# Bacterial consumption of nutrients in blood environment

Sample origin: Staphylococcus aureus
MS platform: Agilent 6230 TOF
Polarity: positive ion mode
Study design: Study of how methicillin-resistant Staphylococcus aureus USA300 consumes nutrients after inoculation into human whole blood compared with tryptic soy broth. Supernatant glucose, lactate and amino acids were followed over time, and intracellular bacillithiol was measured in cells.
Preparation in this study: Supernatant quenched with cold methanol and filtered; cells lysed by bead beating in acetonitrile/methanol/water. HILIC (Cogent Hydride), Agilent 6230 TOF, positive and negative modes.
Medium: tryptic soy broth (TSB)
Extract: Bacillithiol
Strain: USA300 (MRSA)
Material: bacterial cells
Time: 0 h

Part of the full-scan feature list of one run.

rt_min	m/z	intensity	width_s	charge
7.17	566.892	6.6e4	86	-
7.22	199.993	6.4e4	131	-
7.25	116.073	4.1e4	15	-
7.49	173.032	1.4e5	165	-
7.57	173.077	1.0e5	79	1
7.60	158.965	1.4e5	132	-
7.62	190.048	1.5e5	163	-
7.90	537.398	4.8e4	79	-
7.95	74.060	6.5e6	120	1
8.00	202.183	4.3e4	17	1
8.07	177.137	1.5e5	12	-
8.25	208.059	1.8e5	18	1
8.25	247.241	1.6e5	24	1
8.25	442.218	6.0e4	12	1
8.27	257.151	7.5e6	21	1
8.27	118.086	2.8e6	19	1
8.27	235.169	2.2e5	12	1
8.27	374.231	1.3e5	12	1
8.27	325.139	1.0e5	15	1
8.27	276.047	7.7e4	17	-
8.27	344.035	4.6e4	19	1
8.27	491.309	4.0e4	10	1
8.32	191.178	6.3e4	26	-
8.35	273.125	2.2e5	20	1
8.70	132.003	2.9e5	162	-
8.70	173.076	7.7e4	20	1
8.70	138.043	4.8e4	16	-
8.70	202.184	3.7e4	22	1
8.72	415.047	4.1e4	25	1
8.75	90.976	4.0e5	162	-
8.75	149.019	1.3e5	163	-
8.80	177.137	3.0e5	29	-
8.80	141.110	4.7e4	15	-
8.97	344.035	4.6e4	16	-
9.00	140.070	2.9e6	26	1
9.00	235.169	5.7e5	11	1
9.00	191.178	4.0e5	18	1
9.00	374.231	2.7e5	11	1
9.00	208.059	2.2e5	17	1
9.00	325.139	1.1e5	14	1
9.00	442.218	9.1e4	13	1
9.00	276.047	8.0e4	16	1
9.02	257.151	8.4e6	20	1
9.02	118.086	5.5e6	17	1
9.02	181.097	3.9e5	27	-
9.02	247.242	2.6e5	19	1
9.02	198.113	2.0e5	26	1
9.02	491.309	1.5e5	9	1
9.02	559.297	4.2e4	11	1
9.07	273.126	7.7e5	19	1
9.08	294.216	1.4e5	20	1
9.10	927.661	1.6e5	13	1
9.18	138.047	4.8e4	20	-
9.22	156.044	1.1e6	17	1
9.22	177.137	3.4e5	18	-
9.37	415.047	5.0e4	108	-
9.38	475.331	2.9e5	13	2
9.38	509.324	4.2e4	15	2
9.40	483.318	1.4e5	14	2
9.40	471.110	4.4e4	97	-
9.43	130.160	2.1e6	190	1
9.53	202.183	9.9e4	26	-
9.57	371.247	1.3e5	39	1
9.58	74.097	8.2e6	179	1
9.72	162.112	5.3e4	16	-
9.82	106.951	7.9e4	51	-
9.85	121.016	1.7e5	72	-
9.85	81.988	1.4e5	66	-
9.85	99.004	9.6e4	68	-
9.85	147.979	4.9e4	53	-
9.88	60.077	1.5e5	42	-
9.88	399.127	9.4e4	68	1
9.90	79.990	1.8e6	73	-
9.90	97.006	1.2e6	74	1
9.90	138.035	2.6e5	70	-
9.90	155.052	8.4e4	72	-
9.90	189.055	6.4e4	78	-
9.95	80.992	5.2e4	68	-
10.03	229.135	7.2e4	28	-
10.12	146.113	4.5e4	11	-
10.13	257.106	4.6e4	26	-
10.22	553.373	8.2e4	68	-
10.38	254.165	4.7e5	26	1
10.57	102.126	2.2e5	148	-
10.63	171.187	4.2e4	189	-
10.70	132.140	8.3e4	179	-
10.72	115.123	1.4e5	180	-
10.73	60.078	2.3e5	24	1
10.77	257.105	1.6e5	11	1
10.77	235.125	4.9e4	13	-
10.77	273.080	4.6e4	11	-
10.77	298.132	4.5e4	12	1
10.80	104.107	2.7e6	18	-
10.97	223.078	2.3e5	6	1
10.97	90.091	6.1e4	120	-
11.02	173.080	1.1e5	145	-
11.03	87.091	5.0e4	143	-
11.10	101.072	4.2e5	182	-
11.22	104.107	4.9e6	9	-
11.32	141.114	2.7e5	51	1
